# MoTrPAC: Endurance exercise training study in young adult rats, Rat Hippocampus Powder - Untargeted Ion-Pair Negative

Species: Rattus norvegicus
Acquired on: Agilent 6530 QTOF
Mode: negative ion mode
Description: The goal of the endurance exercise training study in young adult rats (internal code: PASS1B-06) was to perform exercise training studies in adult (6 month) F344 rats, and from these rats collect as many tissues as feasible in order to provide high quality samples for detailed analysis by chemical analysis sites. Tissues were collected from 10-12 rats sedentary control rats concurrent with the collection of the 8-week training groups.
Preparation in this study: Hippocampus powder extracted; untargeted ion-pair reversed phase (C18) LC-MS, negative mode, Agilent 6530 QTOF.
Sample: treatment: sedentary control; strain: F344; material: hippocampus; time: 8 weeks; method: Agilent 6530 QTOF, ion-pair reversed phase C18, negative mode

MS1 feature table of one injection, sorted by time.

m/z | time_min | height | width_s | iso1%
1003.021 | 14.21 | 1.2e3 | 11 | -
868.045 | 14.21 | 1.2e3 | 8 | -
995.018 | 14.21 | 1.1e3 | 20 | -
546.254 | 14.21 | 1.1e3 | 10 | -
141.013 | 14.21 | 1.1e3 | 8 | -
987.009 | 14.21 | 9.7e2 | 8 | -
528.461 | 14.21 | 9.6e2 | 7 | -
741.791 | 14.23 | 2.9e3 | 9 | -
739.378 | 14.23 | 2.6e3 | 5 | -
1169.025 | 14.23 | 1.8e3 | 9 | -
1139.026 | 14.23 | 1.8e3 | 9 | -
1041.021 | 14.23 | 1.8e3 | 9 | -
1080.033 | 14.23 | 1.7e3 | 10 | 89
1034.011 | 14.23 | 1.5e3 | 9 | -
1005.007 | 14.23 | 1.5e3 | 8 | -
1054.038 | 14.23 | 1.4e3 | 29 | -
1168.030 | 14.23 | 1.3e3 | 8 | -
586.313 | 14.23 | 1.3e3 | 5 | -
1000.030 | 14.23 | 1.2e3 | 10 | -
469.276 | 14.23 | 1.2e3 | 14 | -
940.017 | 14.23 | 1.1e3 | 12 | 90
467.277 | 14.25 | 3.8e3 | 9 | -
1185.024 | 14.25 | 2.2e3 | 5 | -
1171.022 | 14.25 | 2.2e3 | 6 | -
1193.023 | 14.25 | 2.0e3 | 6 | -
1117.019 | 14.25 | 1.9e3 | 9 | -
468.276 | 14.25 | 1.9e3 | 6 | -
1173.028 | 14.25 | 1.9e3 | 11 | -
1198.035 | 14.25 | 1.9e3 | 7 | -
1153.026 | 14.25 | 1.7e3 | 28 | 88
1105.015 | 14.25 | 1.7e3 | 9 | -
1090.049 | 14.25 | 1.7e3 | 26 | -
1065.026 | 14.25 | 1.6e3 | 13 | -
1109.020 | 14.25 | 1.6e3 | 9 | -
1059.022 | 14.25 | 1.6e3 | 29 | -
1033.022 | 14.25 | 1.5e3 | 23 | -
407.254 | 14.25 | 1.5e3 | 6 | -
1135.029 | 14.25 | 1.5e3 | 8 | -
1184.052 | 14.25 | 1.5e3 | 17 | -
1032.030 | 14.25 | 1.4e3 | 7 | -
1027.012 | 14.25 | 1.3e3 | 23 | -
997.020 | 14.25 | 1.3e3 | 17 | -
999.009 | 14.25 | 1.3e3 | 7 | -
979.018 | 14.25 | 1.2e3 | 28 | -
1001.012 | 14.25 | 1.0e3 | 8 | -
1068.041 | 14.26 | 1.7e3 | 9 | -
1142.050 | 14.26 | 1.7e3 | 26 | -
1128.047 | 14.26 | 1.5e3 | 8 | -
1088.047 | 14.26 | 1.5e3 | 12 | -
1057.017 | 14.26 | 1.5e3 | 11 | -
1154.060 | 14.26 | 1.4e3 | 20 | -
1186.055 | 14.26 | 1.4e3 | 8 | -
1008.037 | 14.26 | 1.3e3 | 9 | -
1018.037 | 14.26 | 1.2e3 | 17 | -
992.036 | 14.26 | 1.2e3 | 20 | -
974.026 | 14.26 | 1.1e3 | 6 | 86
962.024 | 14.26 | 1.1e3 | 36 | -
598.333 | 14.28 | 2.9e3 | 7 | -
656.815 | 14.28 | 2.8e3 | 6 | -
1097.023 | 14.28 | 1.8e3 | 13 | -
1112.037 | 14.28 | 1.8e3 | 5 | -
1120.039 | 14.28 | 1.8e3 | 36 | -
1118.044 | 14.28 | 1.7e3 | 37 | -
1148.038 | 14.28 | 1.7e3 | 8 | -
1195.029 | 14.28 | 1.6e3 | 6 | -
1082.034 | 14.28 | 1.6e3 | 9 | -
996.032 | 14.28 | 1.6e3 | 17 | -
1079.025 | 14.28 | 1.6e3 | 14 | -
1125.027 | 14.28 | 1.5e3 | 23 | 107
1100.031 | 14.28 | 1.5e3 | 9 | -
1010.022 | 14.28 | 1.5e3 | 29 | 77
1015.014 | 14.28 | 1.4e3 | 20 | -
540.363 | 14.28 | 1.4e3 | 5 | -
640.388 | 14.28 | 1.3e3 | 5 | -
994.017 | 14.28 | 1.3e3 | 6 | -
231.938 | 14.28 | 1.2e3 | 9 | -
1004.042 | 14.28 | 1.2e3 | 9 | -
920.013 | 14.28 | 1.0e3 | 10 | -
934.015 | 14.28 | 9.1e2 | 6 | -
484.266 | 14.30 | 3.0e3 | 9 | -
389.308 | 14.30 | 2.7e3 | 9 | -
1194.049 | 14.30 | 2.3e3 | 15 | -
1167.029 | 14.30 | 1.8e3 | 9 | -
1113.024 | 14.30 | 1.8e3 | 16 | 103
1074.035 | 14.30 | 1.8e3 | 9 | 75
1087.030 | 14.30 | 1.8e3 | 15 | -
1151.027 | 14.30 | 1.8e3 | 11 | -
1056.027 | 14.30 | 1.7e3 | 8 | -
1156.036 | 14.30 | 1.7e3 | 36 | -
1182.056 | 14.30 | 1.7e3 | 15 | -
1060.034 | 14.30 | 1.6e3 | 26 | -
1170.037 | 14.30 | 1.6e3 | 33 | -
1043.032 | 14.30 | 1.6e3 | 12 | 83
1116.049 | 14.30 | 1.5e3 | 31 | -
1132.035 | 14.30 | 1.5e3 | 9 | -
1072.027 | 14.30 | 1.5e3 | 5 | -
1162.061 | 14.30 | 1.5e3 | 8 | -
498.281 | 14.30 | 1.5e3 | 5 | -
1036.037 | 14.30 | 1.5e3 | 16 | -
1110.044 | 14.30 | 1.5e3 | 16 | -
